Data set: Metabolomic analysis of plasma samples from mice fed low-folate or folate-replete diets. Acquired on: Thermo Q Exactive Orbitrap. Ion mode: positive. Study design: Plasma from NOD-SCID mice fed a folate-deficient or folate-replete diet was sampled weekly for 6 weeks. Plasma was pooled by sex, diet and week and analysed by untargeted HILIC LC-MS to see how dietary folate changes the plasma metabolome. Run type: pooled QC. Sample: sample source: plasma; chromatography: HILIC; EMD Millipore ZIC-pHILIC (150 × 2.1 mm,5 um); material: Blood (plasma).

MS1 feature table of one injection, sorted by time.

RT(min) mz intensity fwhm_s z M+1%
7.00 212.061 9.8e4 11 - -
7.02 769.408 1.9e5 56 - -
7.02 120.066 1.2e5 14 - -
7.02 163.133 1.0e5 18 - -
7.02 170.056 9.1e4 9 - -
7.04 870.560 9.2e5 18 1 26
7.04 168.069 5.4e5 47 - -
7.04 160.097 5.2e5 17 - -
7.04 870.274 2.8e5 11 - -
7.04 158.064 2.3e5 11 - -
7.04 768.657 2.3e5 26 - -
7.04 128.954 2.0e5 15 - -
7.04 190.050 1.5e5 71 - -
7.04 212.075 1.3e5 21 - -
7.04 289.041 1.2e5 13 - -
7.04 84.508 1.0e5 15 - -
7.04 231.134 9.0e4 7 - -
7.04 170.117 9.0e4 13 - -
7.06 870.703 9.9e5 19 - -
7.06 217.155 7.6e5 15 1 14
7.06 212.033 1.2e5 8 - -
7.06 142.159 1.2e5 20 - -
7.06 232.118 1.1e5 18 - -
7.06 420.332 7.9e4 12 - -
7.08 129.102 8.4e5 14 - -
7.08 166.072 6.2e5 14 - -
7.08 870.418 5.0e5 21 1 33
7.08 118.081 2.7e5 14 - -
7.08 212.179 2.6e5 32 - -
7.08 228.123 1.1e5 33 - -
7.08 745.254 1.0e5 8 - -
7.10 870.989 8.8e5 8 - -
7.10 769.157 3.0e5 8 - -
7.10 729.869 2.3e5 25 2 59
7.10 341.174 1.5e5 13 - -
7.10 165.088 1.4e5 56 - -
7.10 501.300 1.2e5 12 - -
7.10 352.171 1.1e5 12 - -
7.10 731.260 1.1e5 15 - -
7.10 84.396 1.1e5 7 - -
7.10 192.131 9.5e4 8 - -
7.10 219.195 9.2e4 22 - -
7.10 251.000 8.3e4 18 - -
7.12 870.846 9.0e5 11 - -
7.12 84.081 5.9e5 14 - -
7.12 871.133 5.5e5 20 - -
7.12 212.015 2.9e5 38 - -
7.12 764.369 2.0e5 15 - -
7.12 171.138 1.6e5 85 - -
7.12 184.108 1.3e5 26 - -
7.12 761.866 1.3e5 6 - -
7.12 87.510 1.1e5 17 - -
7.14 835.017 4.3e5 9 - -
7.14 910.431 2.4e5 12 - -
7.14 735.260 2.2e5 18 - -
7.14 774.960 2.1e5 13 - -
7.14 198.112 1.5e5 24 - -
7.14 244.118 1.2e5 21 - -
7.14 215.035 1.1e5 14 - -
7.14 203.103 9.6e4 20 - -
7.14 129.105 8.5e4 15 - -
7.14 814.685 8.2e4 12 - -
7.16 257.074 4.2e5 14 - -
7.16 301.150 2.8e5 17 - -
7.16 221.034 2.4e5 13 - -
7.16 657.202 2.3e5 18 - -
7.16 317.111 1.5e5 15 - -
7.16 119.092 1.3e5 11 - -
7.16 136.062 1.1e5 35 - -
7.16 732.552 9.9e4 28 - -
7.16 90.066 9.5e4 32 - -
7.18 262.091 4.7e5 14 - -
7.18 84.285 3.0e5 27 - -
7.18 929.570 2.4e5 15 - -
7.18 296.132 1.9e5 20 - -
7.18 273.048 1.8e5 14 - -
7.18 275.039 1.6e5 8 - -
7.18 422.184 1.5e5 19 - -
7.18 926.794 1.4e5 7 - -
7.18 72.064 1.4e5 9 - -
7.18 421.200 1.3e5 22 - -
7.18 837.614 1.3e5 20 - -
7.18 314.139 1.2e5 9 - -
7.18 296.079 1.2e5 7 - -
7.18 125.000 1.0e5 20 - -
7.18 86.951 9.6e4 27 - -
7.20 734.258 7.6e5 18 - -
7.20 162.050 6.5e5 17 - -
7.20 119.083 4.7e5 12 - -
7.20 283.126 3.6e5 17 - -
7.20 273.041 3.5e5 11 - -
7.20 784.008 2.7e5 12 - -
7.20 356.218 2.1e5 18 - -
7.20 87.399 2.0e5 24 - -
7.20 879.096 1.6e5 11 - -
7.20 373.138 1.6e5 19 - -
7.20 76.088 1.4e5 14 - -
7.20 192.075 1.3e5 22 - -
7.20 223.033 1.2e5 5 - -
7.20 87.511 1.0e5 12 - -
